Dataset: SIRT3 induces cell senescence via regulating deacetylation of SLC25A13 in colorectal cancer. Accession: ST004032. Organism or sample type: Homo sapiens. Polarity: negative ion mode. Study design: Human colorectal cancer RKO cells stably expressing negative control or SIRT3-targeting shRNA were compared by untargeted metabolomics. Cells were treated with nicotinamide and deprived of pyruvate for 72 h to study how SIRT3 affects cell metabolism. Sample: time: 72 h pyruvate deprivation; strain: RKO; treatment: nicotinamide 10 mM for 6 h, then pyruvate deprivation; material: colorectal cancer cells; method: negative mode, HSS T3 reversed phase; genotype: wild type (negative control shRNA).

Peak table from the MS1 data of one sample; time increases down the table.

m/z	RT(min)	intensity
444.9707	2.31	4.7e5
409.0497	2.31	3.7e5
241.0816	2.31	2.0e5
232.0812	2.31	1.4e5
715.0969	2.31	1.3e5
117.0174	2.33	1.7e6
136.0264	2.33	1.4e6
475.0966	2.33	3.4e5
89.0255	2.33	2.8e5
125.0225	2.33	2.7e5
538.0804	2.33	1.9e5
507.7955	2.33	1.9e5
491.9835	2.33	1.6e5
676.5519	2.33	1.4e5
440.9767	2.33	1.2e5
511.7899	2.34	2.3e5
571.0416	2.34	1.3e5
127.0019	2.34	1.2e5
497.0787	2.36	2.4e5
128.0382	2.36	2.1e5
604.0669	2.36	2.0e5
162.8916	2.36	1.8e5
503.5232	2.36	1.5e5
817.5515	2.36	1.3e5
135.0242	2.38	8.5e5
111.0069	2.38	6.1e5
289.9356	2.38	5.2e5
271.0050	2.38	3.1e5
224.9257	2.38	2.8e5
806.0587	2.38	2.0e5
129.0305	2.38	1.7e5
681.5150	2.38	1.5e5
135.0239	2.39	5.8e5
706.9993	2.39	5.2e5
353.0741	2.39	1.7e5
114.9321	2.39	1.5e5
746.9987	2.39	1.3e5
425.0011	2.41	3.4e5
302.9420	2.41	2.3e5
89.0194	2.41	2.2e5
